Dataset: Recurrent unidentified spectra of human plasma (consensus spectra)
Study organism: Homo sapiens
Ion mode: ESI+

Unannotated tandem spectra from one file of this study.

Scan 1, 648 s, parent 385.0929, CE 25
97.065 7
181.134 25
200.025 12
209.128 24
280.051 11
283.026 7
308.045 33
310.847 7
315.886 7
320.830 7
320.935 100
321.937 8
338.836 6
338.946 66
339.088 10
339.948 7
343.881 27
357.098 16

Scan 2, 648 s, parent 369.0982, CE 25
57.070 2
253.999 100
255.002 7
260.974 2
264.055 3
271.001 2
272.009 11
278.818 10
281.022 2
282.066 19
283.069 2
304.963 3
310.061 3
322.807 3
328.071 8
329.079 2
345.824 5
346.082 2

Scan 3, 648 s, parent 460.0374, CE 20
70.065 100
84.045 30
86.097 68
87.100 5
102.055 71
115.087 8
130.050 7
159.076 8
170.045 5
183.149 6
187.071 25
290.146 12
307.132 11
339.131 6
373.183 8
437.181 27
438.184 6
445.920 7

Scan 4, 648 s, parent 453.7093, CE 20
80.946 1
175.032 1
268.139 1
282.904 1
300.915 1
314.007 1
324.131 1
333.137 6
388.161 2
394.140 1
397.167 1
412.861 1
413.266 3
429.766 2
444.703 1
445.195 5
445.696 2
453.708 100

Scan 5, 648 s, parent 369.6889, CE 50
62.060 14
81.070 27
95.086 29
107.086 16
109.101 27
133.101 14
135.117 18
147.117 37
153.102 35
154.086 100
161.133 25
168.073 15
171.113 24
190.086 25
212.109 14
227.070 27
295.108 15
337.107 14

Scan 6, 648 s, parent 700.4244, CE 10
72.081 1
284.160 2
700.424 100

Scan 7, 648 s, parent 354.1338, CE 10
162.007 8
295.097 10
312.072 6
313.071 5
313.107 100
314.111 6
330.082 6
331.062 16
331.082 10
331.117 30
331.915 16
331.974 9
336.123 9
349.985 6
354.134 40

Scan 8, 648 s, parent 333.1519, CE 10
135.002 3
244.929 2
247.929 1
264.961 2
268.872 1
270.945 1
286.883 1
291.866 1
291.990 1
292.926 2
293.081 1
309.874 1
309.900 1
309.930 1
310.936 1
311.091 8
329.102 4
333.152 100

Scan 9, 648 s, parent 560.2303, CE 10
554.226 8
554.560 6
554.894 2
560.230 100

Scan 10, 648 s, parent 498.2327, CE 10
120.080 6
166.086 48
167.089 3
186.123 1
214.118 1
313.154 5
314.158 1
401.696 2
406.688 3
407.187 1
415.693 7
416.194 3
489.227 2
498.232 100

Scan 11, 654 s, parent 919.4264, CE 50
56.048 7
72.079 21
74.059 15
84.043 22
84.079 96
101.070 7
102.054 18
120.079 48
129.101 100
145.096 18
173.091 12
173.127 18
177.101 10
186.122 16
189.086 6
217.081 8
226.081 6
244.092 6

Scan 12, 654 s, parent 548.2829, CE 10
548.282 100
548.540 3

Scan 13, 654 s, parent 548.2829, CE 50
70.065 100
72.080 52
96.080 46
112.087 29
120.080 21
124.075 17
125.107 14
141.102 63
152.081 58
153.102 43
155.117 84
180.076 31
181.097 24
195.124 15
201.123 13
239.113 14
252.170 14
294.192 14

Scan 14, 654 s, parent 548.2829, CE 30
72.080 7
141.102 17
183.113 6
183.124 21
223.119 9
256.140 8
284.135 9
294.192 39
311.219 6
320.171 7
322.187 10
338.182 13
357.224 33
401.214 24
487.266 7
504.293 70
505.296 11
548.283 100

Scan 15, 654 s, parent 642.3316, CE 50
70.065 72
84.045 21
84.081 64
86.097 54
101.071 19
110.072 100
129.102 70
166.061 28
175.119 16
178.134 19
183.149 17
223.156 15
234.124 23
251.150 48
258.156 15
267.109 18
362.182 13
380.193 25

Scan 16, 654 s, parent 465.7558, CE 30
70.065 33
72.081 45
84.045 43
84.081 51
86.097 74
101.071 31
102.055 51
129.102 69
130.065 68
130.086 45
147.113 81
242.150 29
258.145 67
269.140 34
270.124 100
276.155 66
298.119 46
375.224 35

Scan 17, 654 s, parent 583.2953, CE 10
74.060 2
120.081 2
129.102 1
574.249 2
574.747 1
583.295 100

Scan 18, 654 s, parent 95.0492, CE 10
54.034 1
62.024 1
67.054 1
71.029 12
72.028 2
77.039 1
80.035 2
83.037 1
92.058 1
95.049 100

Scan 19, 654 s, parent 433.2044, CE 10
175.034 1
433.204 100

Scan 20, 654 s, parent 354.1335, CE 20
72.081 7
80.948 3
135.003 3
143.997 7
162.007 13
163.002 5
175.034 5
295.096 11
308.900 9
312.072 4
313.107 100
314.110 5
330.082 3
331.063 10
331.082 3
331.117 29
331.916 3
331.975 5

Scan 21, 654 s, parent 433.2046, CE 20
104.107 1
175.034 6
321.023 1
375.118 1
433.204 100

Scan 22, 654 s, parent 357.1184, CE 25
62.982 8
72.081 3
103.039 6
104.042 2
120.081 4
131.019 3
164.071 2
166.086 1
194.055 1
199.084 1
210.050 2
222.074 1
266.064 11
267.067 1
311.295 1
313.129 1
339.108 2
357.118 100

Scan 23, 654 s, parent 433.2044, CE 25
98.984 1
104.107 1
135.003 1
175.034 12
176.037 1
321.023 1
375.118 1
415.141 1
433.204 100

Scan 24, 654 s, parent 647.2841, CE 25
188.068 6
335.136 100
336.140 9
500.202 2
603.281 1

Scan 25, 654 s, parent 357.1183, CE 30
62.982 22
72.081 10
90.091 3
103.039 5
117.004 2
120.081 9
131.019 14
164.071 3
194.055 4
199.084 8
210.050 8
222.074 3
266.064 36
267.067 2
311.295 5
313.129 1
339.108 3
357.118 100

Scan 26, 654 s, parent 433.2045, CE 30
86.096 1
98.984 1
104.107 1
135.003 2
175.034 14
176.038 1
321.023 1
375.118 1
433.204 100

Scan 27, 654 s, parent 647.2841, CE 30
120.081 3
142.063 2
188.068 20
309.145 2
327.155 2
335.136 100
336.140 9
440.218 1
468.238 2
500.202 3
568.136 1

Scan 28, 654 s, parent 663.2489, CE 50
56.965 11
96.983 5
114.994 6
167.038 7
178.054 4
188.038 13
206.049 100
207.052 4
224.059 95
225.063 4
233.060 5
242.070 9
290.085 6
296.096 5
308.096 67
309.099 6
326.106 32
369.112 5

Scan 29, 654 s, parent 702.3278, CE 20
175.031 1
476.260 5
477.264 1
616.284 1
702.327 100

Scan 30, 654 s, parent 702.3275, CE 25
80.945 1
173.089 2
175.031 1
184.071 1
304.174 1
311.133 1
329.191 1
476.260 18
477.264 3
591.288 1
616.284 4
616.786 2
702.327 100

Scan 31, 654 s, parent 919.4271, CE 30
72.081 18
74.060 9
84.081 53
102.055 11
120.081 29
129.102 100
145.097 18
173.092 28
173.128 34
177.102 10
186.124 40
201.123 22
226.082 9
230.150 11
244.093 19
288.134 14
301.114 11
306.145 13

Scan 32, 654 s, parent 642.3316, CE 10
251.150 1
642.331 100

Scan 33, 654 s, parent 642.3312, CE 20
86.096 6
129.102 6
166.061 9
223.155 6
234.124 11
251.150 69
252.154 7
380.192 14
424.202 35
424.704 14
467.719 7
496.282 14
496.784 5
539.797 27
540.299 13
621.333 8
637.260 8
642.331 100

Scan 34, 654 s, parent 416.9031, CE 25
84.043 10
84.079 17
86.095 74
102.053 18
129.101 69
132.100 25
175.033 23
240.133 21
260.196 8
296.165 9
310.163 14
349.018 11
352.708 12
375.853 14
379.208 10
410.900 12
411.229 28
416.903 100

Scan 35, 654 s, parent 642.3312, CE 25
70.065 8
86.097 21
110.072 8
129.102 24
166.061 22
223.155 15
234.124 24
251.150 100
252.154 11
380.193 28
424.203 33
424.704 14
467.719 8
496.282 11
539.798 14
540.300 8
637.259 16
642.330 12

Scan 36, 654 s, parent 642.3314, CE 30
70.065 21
84.081 18
86.097 40
110.072 24
129.102 45
166.061 35
183.149 15
223.155 26
234.124 31
240.134 12
251.150 100
252.154 12
267.109 9
322.154 9
380.193 34
424.202 13
573.263 13
637.258 19

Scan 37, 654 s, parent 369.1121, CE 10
120.080 1
135.117 2
147.117 3
149.132 1
161.133 3
175.148 1
189.164 1
203.179 1
233.226 1
239.033 3
243.211 1
297.090 3
322.076 2
323.081 2
325.085 3
351.101 23
352.105 3
369.112 100

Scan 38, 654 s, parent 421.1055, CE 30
120.081 2
171.138 1
275.048 1
319.074 2
323.107 1
363.101 1
392.096 1
421.105 100

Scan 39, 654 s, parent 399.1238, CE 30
103.039 2
120.081 1
206.049 1
341.118 27
342.122 2
370.116 1
399.124 100

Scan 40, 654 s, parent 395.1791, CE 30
154.086 1
175.034 17
339.153 1
395.179 100

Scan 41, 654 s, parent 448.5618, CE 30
70.029 22
84.044 33
86.096 100
87.055 46
88.039 12
101.071 33
120.081 26
129.102 13
133.061 63
175.034 12
197.128 10
336.659 23
358.180 12
372.177 33
372.678 10
414.722 12
428.719 14
437.233 11

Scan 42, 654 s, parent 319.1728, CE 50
55.053 10
56.964 13
69.068 3
83.084 5
84.959 14
100.111 29
102.969 4
113.868 3
131.973 2
132.080 7
165.923 2
168.174 3
175.907 2
182.153 3
198.854 3
226.893 3
227.879 2
319.173 100

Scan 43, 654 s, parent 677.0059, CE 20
135.000 1
175.032 1
186.121 1
214.116 1
351.176 1
605.968 7
606.303 6
606.636 3
606.970 1
627.785 2
628.288 1
642.656 1
671.001 1
671.332 4
671.667 3
671.997 2
672.333 1
677.005 100

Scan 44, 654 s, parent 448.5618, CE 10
86.096 4
87.055 13
133.061 100
134.064 3
230.077 9
247.103 10
326.134 2
343.160 4
404.872 5
436.883 6
437.211 19
437.879 5
442.887 77
443.221 53
443.888 1

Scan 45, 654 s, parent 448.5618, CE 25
70.029 20
84.044 19
86.096 89
87.055 50
88.039 17
101.071 19
120.081 20
133.061 100
213.051 9
230.077 13
242.150 9
336.659 12
351.857 11
372.178 23
414.721 12
428.719 19
437.233 17
437.734 11

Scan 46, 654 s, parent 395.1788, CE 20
175.034 16
219.063 1
330.962 1
373.048 1
395.179 100

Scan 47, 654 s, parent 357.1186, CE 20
62.982 1
72.081 2
120.081 3
131.019 1
164.071 1
166.086 1
247.242 1
265.253 1
266.064 3
311.294 1
335.117 1
339.108 1
339.289 1
353.127 1
357.118 100

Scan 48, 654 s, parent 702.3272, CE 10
702.327 100

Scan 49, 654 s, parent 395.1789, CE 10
175.034 4
327.079 1
330.963 1
373.048 1
395.179 100

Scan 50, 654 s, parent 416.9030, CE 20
84.080 3
86.096 21
102.055 3
129.102 16
132.102 10
240.134 5
260.197 2
296.166 2
310.163 6
352.708 4
366.705 4
367.204 2
379.208 3
389.239 2
410.900 6
411.229 11
411.896 2
416.903 100

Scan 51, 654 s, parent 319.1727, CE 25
319.173 100

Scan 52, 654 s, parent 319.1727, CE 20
319.173 100

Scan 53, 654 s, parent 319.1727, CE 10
319.173 100

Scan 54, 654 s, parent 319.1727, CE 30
319.173 100

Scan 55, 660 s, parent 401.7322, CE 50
55.054 10
70.065 100
72.081 89
86.096 99
87.055 15
88.039 10
95.085 6
112.087 24
115.086 12
120.081 39
127.086 6
130.065 12
132.102 18
155.081 19
175.087 9
226.155 6
234.124 12
287.150 13

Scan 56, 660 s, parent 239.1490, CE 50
55.054 10
55.934 25
56.965 100
67.054 10
70.958 8
72.937 12
81.070 8
84.960 45
89.060 93
90.948 16
91.054 8
102.970 12
108.958 7
174.969 7
174.985 8
192.911 8
198.001 12
210.922 9

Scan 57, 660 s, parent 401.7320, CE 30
70.065 17
72.081 68
86.096 100
87.055 19
88.039 13
112.087 6
120.081 17
130.065 6
132.102 72
155.081 14
175.086 6
226.155 7
234.124 18
254.150 9
287.150 7
383.330 6
384.166 8
385.244 7

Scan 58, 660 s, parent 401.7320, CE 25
70.065 10
72.081 60
86.096 90
87.055 18
88.039 16
120.081 13
130.065 4
132.102 100
133.105 5
155.081 8
217.097 6
226.155 5
231.170 6
234.124 26
254.150 13
383.331 7
384.166 7
385.244 14

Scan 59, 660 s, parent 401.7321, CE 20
72.081 34
86.096 64
87.055 15
88.039 16
120.081 7
132.102 100
133.105 4
231.170 6
234.124 32
254.150 8
262.118 4
322.187 12
336.185 4
383.331 5
384.167 6
384.706 6
385.245 22
386.248 4

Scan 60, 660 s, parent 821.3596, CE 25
72.081 59
74.061 22
102.055 20
120.081 17
129.102 23
145.097 12
173.092 57
187.072 100
201.087 57
201.123 13
205.082 66
230.150 12
231.098 14
259.092 17
276.119 31
284.161 27
302.135 41
377.167 32

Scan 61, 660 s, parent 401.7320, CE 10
86.096 6
87.055 2
88.039 4
132.102 21
234.124 9
262.118 7
322.187 3
336.185 7
336.687 2
372.214 1
384.705 5
385.208 2
385.244 12
386.248 2
392.727 4
393.219 9
393.720 4
401.732 100

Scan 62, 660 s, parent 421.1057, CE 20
71.086 1
120.081 1
149.023 1
171.138 1
175.034 1
375.082 1
421.105 100

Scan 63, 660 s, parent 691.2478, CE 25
357.118 100
358.122 16
397.111 4
554.164 1
691.247 21

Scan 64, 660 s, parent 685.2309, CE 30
120.081 2
198.022 2
200.020 2
241.028 3
242.031 1
243.025 3
357.118 5
373.083 24
374.088 2
391.094 92
392.098 9
418.081 1
459.132 4
522.169 3
538.162 5
548.147 6
594.176 7
685.230 100

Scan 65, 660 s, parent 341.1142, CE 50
56.965 4
69.070 3
84.081 6
91.054 3
93.070 4
103.054 13
118.065 3
120.081 100
121.084 6
166.016 8
167.000 11
176.000 3
177.008 7
178.016 3
185.011 4
194.011 13
196.027 4
232.014 12

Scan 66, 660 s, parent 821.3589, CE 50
56.050 18
72.081 78
74.060 58
76.040 14
84.045 84
84.081 97
101.071 13
102.055 47
120.081 100
129.102 86
145.097 33
173.092 25
173.129 26
177.102 13
183.113 13
187.072 48
230.150 18
231.098 16

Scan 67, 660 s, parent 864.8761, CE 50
56.050 16
60.045 16
72.081 78
74.061 44
84.045 76
84.081 87
102.055 50
120.081 100
126.055 23
129.103 84
145.098 38
154.050 20
171.077 19
173.092 32
173.129 30
187.072 47
189.087 59
217.082 50

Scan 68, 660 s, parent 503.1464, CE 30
120.081 3
175.034 2
227.020 2
264.269 2
281.021 3
299.031 2
322.076 2
340.083 8
358.094 5
366.063 2
373.083 28
374.087 4
384.073 5
391.094 100
392.097 13
412.092 2
459.156 2
503.146 96

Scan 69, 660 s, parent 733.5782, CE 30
60.044 31
74.060 19
84.044 10
84.081 25
102.055 18
120.080 53
129.066 24
129.102 100
136.075 23
147.076 40
157.061 11
171.076 8
175.071 29
216.134 53
223.107 17
244.092 14
269.113 11
397.208 8

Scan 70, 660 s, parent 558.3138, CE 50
71.060 2
82.065 2
110.060 4
110.096 2
115.087 4
126.091 2
153.102 6
154.086 100
155.090 5
171.113 11
172.097 57
173.101 2
175.034 3
196.144 3
197.129 3
242.150 2

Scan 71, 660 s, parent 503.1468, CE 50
96.957 100
114.968 29
120.081 13
124.952 13
142.963 11
162.979 10
206.049 11
227.020 23
228.031 27
244.025 23
246.041 22
255.041 49
272.021 18
281.021 52
282.028 15
299.031 42
373.083 24
391.094 61

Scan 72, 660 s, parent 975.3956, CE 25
80.948 2
144.064 1
175.034 15
308.095 2
325.121 2
335.136 4
351.101 11
357.118 18
358.122 3
369.112 52
370.115 8
415.089 2
516.181 14
517.182 1
619.259 2
663.248 100
664.251 41
665.252 2

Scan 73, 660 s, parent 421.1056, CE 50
62.982 14
120.081 30
142.969 15
186.995 8
191.029 11
205.006 16
207.024 9
231.021 16
249.032 55
251.050 15
275.048 100
279.081 13
295.076 15
297.092 72
319.074 20
323.107 39
353.118 10
421.105 77

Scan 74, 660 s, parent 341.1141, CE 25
120.081 100
121.084 6
166.016 10
166.086 8
178.016 4
193.027 4
194.011 4
196.027 9
211.037 7
232.014 6
239.032 8
278.019 3
295.074 2
295.202 2
297.089 6
313.155 7
323.068 2
341.118 11
